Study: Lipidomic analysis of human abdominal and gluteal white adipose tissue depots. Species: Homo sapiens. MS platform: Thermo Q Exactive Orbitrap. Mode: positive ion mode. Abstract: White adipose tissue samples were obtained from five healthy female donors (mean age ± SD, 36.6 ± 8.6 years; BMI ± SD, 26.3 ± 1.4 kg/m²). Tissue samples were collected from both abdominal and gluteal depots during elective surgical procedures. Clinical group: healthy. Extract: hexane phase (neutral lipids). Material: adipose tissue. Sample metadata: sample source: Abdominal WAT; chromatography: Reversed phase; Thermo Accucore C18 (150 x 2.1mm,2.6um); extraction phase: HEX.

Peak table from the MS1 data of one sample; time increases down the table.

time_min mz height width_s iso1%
33.35 381.899 4.3e4 35 -
33.35 475.384 3.4e4 62 -
33.35 699.642 3.2e4 25 -
33.35 360.275 3.0e4 32 -
33.39 403.833 5.8e4 54 -
33.39 919.817 3.6e4 59 -
33.39 527.835 3.3e4 59 -
33.39 274.202 3.0e4 33 -
33.43 752.675 4.7e4 19 -
33.43 456.944 4.4e4 70 -
33.43 376.872 3.3e4 35 -
33.43 335.033 3.3e4 38 -
33.48 464.875 7.2e4 70 -
33.48 348.920 5.1e4 97 -
33.48 370.916 4.4e4 59 -
33.48 280.994 4.0e4 46 -
33.48 616.767 3.9e4 30 -
33.48 284.939 3.8e4 57 -
33.48 260.002 3.4e4 49 -
33.48 331.268 3.4e4 43 -
33.48 436.930 3.4e4 35 -
33.48 330.228 3.0e4 76 -
33.48 668.776 2.9e4 16 -
33.48 282.252 2.7e4 30 -
33.53 348.933 5.7e4 86 -
33.53 542.823 4.0e4 67 -
33.53 297.170 3.6e4 60 -
33.53 684.754 3.1e4 65 -
33.53 697.583 2.5e4 13 -
33.57 300.262 3.0e4 65 -
33.61 630.401 6.0e4 62 -
33.61 445.961 4.6e4 59 -
33.61 740.605 2.8e4 27 -
33.66 347.899 4.2e4 89 -
33.66 459.848 4.1e4 48 -
33.66 316.155 3.9e4 84 -
33.66 328.257 3.1e4 35 -
33.66 325.918 2.9e4 32 -
33.66 278.220 2.8e4 22 -
33.70 279.094 3.5e4 24 -
33.70 708.647 3.4e4 16 -
33.75 519.905 3.7e4 35 -
33.75 552.395 3.2e4 24 -
33.79 486.808 4.2e4 68 -
33.79 546.866 4.1e4 59 -
33.79 578.870 3.5e4 27 -
33.79 496.824 3.3e4 67 -
33.79 462.330 3.0e4 16 -
33.84 292.986 3.7e4 68 -
33.84 313.258 3.1e4 30 -
33.84 396.368 3.0e4 14 -
33.84 575.504 2.9e4 27 -
33.89 544.388 3.2e4 16 -
33.89 671.567 2.9e4 24 -
33.89 331.003 2.9e4 19 -
33.93 274.976 4.7e4 97 -
33.93 637.563 3.7e4 46 -
33.93 735.264 3.4e4 48 -
33.97 357.301 3.0e4 54 -
33.97 351.896 2.9e4 24 -
33.97 479.263 2.8e4 27 -
34.02 392.289 3.7e4 32 -
34.02 372.311 3.2e4 40 -
34.02 269.139 2.9e4 22 -
34.02 628.481 2.7e4 48 -
34.02 518.371 2.5e4 16 -
34.07 652.247 4.2e4 22 -
34.07 528.391 3.0e4 24 -
34.11 678.798 3.8e4 76 -
34.11 606.799 3.6e4 40 -
34.11 332.207 2.6e4 22 -
34.15 433.898 3.5e4 78 -
34.15 332.992 3.1e4 40 -
34.15 314.147 3.0e4 40 -
34.15 618.350 3.0e4 32 -
34.15 360.275 2.8e4 24 -
34.20 696.440 3.4e4 35 -
34.20 470.823 3.3e4 54 -
34.20 373.276 3.0e4 22 -
34.20 346.010 3.0e4 21 -
34.20 285.170 2.9e4 30 -
34.20 303.940 2.8e4 22 -
34.20 684.814 2.6e4 24 -
34.24 502.842 3.7e4 24 -
34.24 302.197 3.2e4 43 -
34.33 418.305 3.1e4 27 -
34.38 644.909 4.8e4 70 -
34.38 408.286 3.5e4 22 -
34.38 752.674 3.3e4 27 -
34.38 766.620 3.1e4 32 -
34.38 782.650 2.6e4 16 -
34.43 460.328 3.1e4 30 -
34.47 440.318 3.9e4 70 -
34.47 637.404 3.6e4 19 -
34.47 263.201 2.8e4 13 -
34.51 392.289 3.0e4 24 -
34.51 479.263 3.0e4 27 -
34.56 287.149 3.1e4 73 -
34.56 482.796 2.9e4 19 -
34.60 351.897 2.7e4 19 -
34.65 630.401 4.4e4 22 -
34.65 818.577 3.2e4 35 -
34.65 408.910 2.9e4 22 -
34.65 577.803 2.7e4 16 -
